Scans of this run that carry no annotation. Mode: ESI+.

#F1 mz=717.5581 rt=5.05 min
m/z 184.0722 / 54 | 195.0013 / 1 | 259.0655 / 2 | 313.2794 / 1 | 314.3415 / 1 | 339.2898 / 10 | 339.3467 / 2 | 425.3405 / 17 | 435.3346 / 4 | 437.3818 / 1 | 491.2951 / 2 | 495.3586 / 2 | 495.3857 / 1 | 508.3188 / 2 | 508.3820 / 1 | 508.4300 / 2 | 508.4804 / 19 | 715.2775 / 3 | 717.5570 / 100.

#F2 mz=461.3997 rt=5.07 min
m/z 57.0721 / 5 | 137.0940 / 10 | 149.0953 / 12 | 153.0560 / 18 | 155.0698 / 7 | 165.0905 / 5 | 177.0894 / 24 | 179.1050 / 4 | 195.0355 / 5 | 303.2322 / 11 | 317.2518 / 5 | 347.2938 / 4 | 359.2986 / 7 | 387.3555 / 7 | 401.3809 / 9 | 403.3539 / 5 | 411.3733 / 4 | 419.3508 / 29 | 426.3821 / 12 | 429.3752 / 36 | 443.3705 / 8 | 461.4044 / 100.

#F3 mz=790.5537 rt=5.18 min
m/z 184.0725 / 11 | 337.2743 / 47 | 339.2893 / 50 | 341.3026 / 2 | 575.5062 / 5 | 590.4474 / 3 | 590.4661 / 2 | 600.5041 / 1 | 601.5202 / 3 | 605.5536 / 1 | 608.4652 / 64 | 649.5211 / 27 | 755.5278 / 8 | 772.5521 / 2 | 773.5332 / 17 | 785.5204 / 6 | 785.5851 / 32 | 785.7282 / 1 | 790.5435 / 100.

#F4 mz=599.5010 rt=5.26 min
m/z 203.1804 / 2 | 239.2363 / 2 | 313.2752 / 12 | 578.4375 / 66 | 578.5130 / 2 | 599.5048 / 100.

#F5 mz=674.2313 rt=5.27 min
m/z 313.2749 / 7 | 557.1625 / 3 | 578.4386 / 21 | 599.3414 / 4 | 599.5057 / 100 | 614.1834 / 9 | 616.1788 / 57 | 674.2287 / 10.

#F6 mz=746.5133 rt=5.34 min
m/z 339.2875 / 2 | 364.2608 / 4 | 383.2595 / 3 | 540.4762 / 26 | 625.5206 / 39 | 664.4694 / 31 | 707.5640 / 3 | 723.5399 / 100 | 746.5131 / 31.

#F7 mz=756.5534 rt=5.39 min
m/z 184.0729 / 16 | 185.0751 / 4 | 575.5042 / 100 | 756.5458 / 84.

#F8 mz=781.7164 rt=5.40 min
m/z 59.0630 / 2 | 184.0727 / 21 | 185.0755 / 5 | 354.3321 / 2 | 575.5042 / 18 | 640.5063 / 4 | 723.6652 / 2 | 756.5455 / 100 | 781.7121 / 71.

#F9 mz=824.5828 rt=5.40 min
m/z 184.0728 / 12 | 339.2880 / 2 | 340.2922 / 1 | 341.3058 / 3 | 388.2916 / 1 | 425.3298 / 1 | 575.5005 / 1 | 625.5168 / 6 | 639.5270 / 4 | 640.4969 / 1 | 641.5026 / 1 | 665.5195 / 5 | 737.4471 / 1 | 756.5479 / 9 | 764.5186 / 1 | 765.4604 / 1 | 765.4969 / 2 | 766.5392 / 4 | 781.5507 / 35 | 781.7132 / 18 | 806.5453 / 5 | 824.5717 / 100.

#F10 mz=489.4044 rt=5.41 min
m/z 59.0636 / 59 | 149.0940 / 2 | 163.0785 / 2 | 165.0898 / 1 | 167.0701 / 1 | 177.0899 / 1 | 387.3626 / 1 | 413.3452 / 1 | 419.3560 / 1 | 429.3763 / 9 | 431.3581 / 8 | 461.4008 / 13 | 461.4379 / 3 | 487.8603 / 2 | 489.4042 / 100.

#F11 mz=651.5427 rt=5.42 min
m/z 339.2902 / 2 | 428.3654 / 5 | 429.3681 / 7 | 431.3547 / 4 | 461.3618 / 4 | 461.3987 / 13 | 461.4353 / 6 | 489.4071 / 100 | 649.4224 / 5 | 649.4697 / 9 | 649.5238 / 50 | 651.5351 / 64.

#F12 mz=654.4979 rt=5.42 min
m/z 159.0370 / 3 | 195.0376 / 2 | 265.2515 / 7 | 314.2841 / 2 | 429.3706 / 2 | 429.3855 / 3 | 431.3690 / 2 | 461.3593 / 3 | 461.3946 / 8 | 461.4358 / 31 | 489.4087 / 74 | 489.4603 / 5 | 601.4561 / 4 | 637.4813 / 4 | 649.4499 / 3 | 649.5195 / 23 | 649.5579 / 4 | 651.3919 / 2 | 651.5345 / 100 | 654.4995 / 14.

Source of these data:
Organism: Rattus norvegicus
Study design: Rats received bilateral rotator cuff tears of the supraspinatus muscle. Muscle lipidomes were profiled at 0, 10, 30 and 60 days after surgery to follow changes over time.
Preparation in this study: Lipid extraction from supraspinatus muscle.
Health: rotator cuff tear
Setting: left shoulder
Material: supraspinatus muscle
Time: 30 days after surgery
Study: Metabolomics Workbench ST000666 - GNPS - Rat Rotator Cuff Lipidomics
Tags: Metabolomics Workbench, ST000666, MS analysis
Accession: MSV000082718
